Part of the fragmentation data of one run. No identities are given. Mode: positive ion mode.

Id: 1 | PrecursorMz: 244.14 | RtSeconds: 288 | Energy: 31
Peak m/z & height \\
225.33 & 33 \\
226.24 & 999 \\

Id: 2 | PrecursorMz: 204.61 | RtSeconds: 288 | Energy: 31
Peak m/z & height \\
60.09 & 272 \\
126.05 & 73 \\
144.13 & 24 \\
145.12 & 66 \\
147.20 & 21 \\
149.14 & 26 \\
154.13 & 37 \\
158.14 & 52 \\
159.15 & 50 \\
160.03 & 57 \\
160.99 & 428 \\
163.18 & 30 \\
168.09 & 37 \\
169.08 & 96 \\
170.11 & 72 \\
171.97 & 165 \\
173.11 & 86 \\
176.13 & 46 \\
177.16 & 74 \\
179.07 & 57 \\
186.11 & 999 \\
187.04 & 640 \\
190.12 & 20 \\

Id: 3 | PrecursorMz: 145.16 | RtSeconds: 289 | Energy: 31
Peak m/z & height \\
85.10 & 999 \\
86.16 & 61 \\
99.07 & 43 \\
101.05 & 20 \\
103.11 & 52 \\
127.06 & 563 \\

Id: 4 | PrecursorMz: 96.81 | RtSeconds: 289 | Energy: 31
Peak m/z & height \\
54.56 & 109 \\
55.27 & 357 \\
68.20 & 35 \\
69.21 & 999 \\
70.15 & 49 \\
79.28 & 505 \\

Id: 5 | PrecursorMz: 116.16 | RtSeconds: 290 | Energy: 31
Peak m/z & height \\
70.10 & 999 \\
84.07 & 123 \\

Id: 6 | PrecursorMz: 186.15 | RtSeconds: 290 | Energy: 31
Peak m/z & height \\
71.18 & 30 \\
83.10 & 41 \\
85.20 & 34 \\
97.10 & 48 \\
107.11 & 32 \\
109.23 & 52 \\
110.07 & 924 \\
111.12 & 134 \\
121.08 & 35 \\
123.12 & 80 \\
125.24 & 41 \\
126.16 & 136 \\
127.17 & 34 \\
129.12 & 34 \\
131.14 & 28 \\
138.28 & 37 \\
139.11 & 130 \\
140.17 & 119 \\
141.07 & 67 \\
142.14 & 32 \\
143.05 & 86 \\
144.22 & 34 \\
149.13 & 217 \\
150.13 & 36 \\
151.16 & 29 \\
153.08 & 136 \\
154.02 & 112 \\
155.03 & 59 \\
156.39 & 35 \\
157.11 & 139 \\
158.08 & 37 \\
159.19 & 57 \\
167.12 & 999 \\
168.14 & 385 \\
169.07 & 288 \\
170.10 & 60 \\

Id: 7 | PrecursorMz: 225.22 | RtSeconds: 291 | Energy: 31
Peak m/z & height \\
83.18 & 33 \\
100.12 & 999 \\
143.11 & 76 \\
196.96 & 25 \\
207.14 & 27 \\

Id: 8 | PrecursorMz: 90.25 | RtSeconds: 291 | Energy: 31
Peak m/z & height \\
58.27 & 22 \\
61.51 & 375 \\
62.22 & 234 \\
72.08 & 999 \\
73.22 & 35 \\
90.28 & 26 \\

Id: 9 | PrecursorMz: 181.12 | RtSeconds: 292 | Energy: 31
Peak m/z & height \\
132.25 & 43 \\
133.18 & 580 \\
134.13 & 999 \\
135.20 & 196 \\
148.98 & 111 \\
160.99 & 20 \\
162.02 & 43 \\
163.07 & 60 \\

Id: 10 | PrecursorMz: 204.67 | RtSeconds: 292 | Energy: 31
Peak m/z & height \\
60.16 & 244 \\
84.21 & 29 \\
121.12 & 24 \\
126.12 & 65 \\
135.11 & 24 \\
144.09 & 32 \\
145.11 & 68 \\
149.15 & 30 \\
154.17 & 69 \\
157.14 & 29 \\
158.10 & 61 \\
159.04 & 79 \\
159.99 & 84 \\
161.05 & 538 \\
162.15 & 34 \\
163.07 & 41 \\
168.31 & 32 \\
169.07 & 83 \\
170.05 & 86 \\
171.98 & 189 \\
173.01 & 157 \\
175.15 & 24 \\
176.31 & 81 \\
177.05 & 68 \\
179.08 & 113 \\
185.19 & 45 \\
186.08 & 999 \\
187.05 & 806 \\
188.06 & 54 \\
190.14 & 22 \\
204.50 & 22 \\

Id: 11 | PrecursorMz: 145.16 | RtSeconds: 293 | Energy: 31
Peak m/z & height \\
85.12 & 999 \\
86.08 & 63 \\
99.08 & 47 \\
103.18 & 51 \\
127.09 & 566 \\

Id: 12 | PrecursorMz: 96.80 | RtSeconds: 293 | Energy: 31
Peak m/z & height \\
55.15 & 999 \\
66.94 & 109 \\
69.21 & 717 \\
79.27 & 121 \\

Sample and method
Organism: Rattus norvegicus
Mass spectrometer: Thermo Q Exactive Orbitrap
Run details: material: brain tissue; method: positive mode, reversed phase C18-PFP; chromatography: Reversed phase; ACE Excel 2 C18-PFP (100 x 2.1mm, 2um)
Data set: Cocaine administration and withdrawal
Repository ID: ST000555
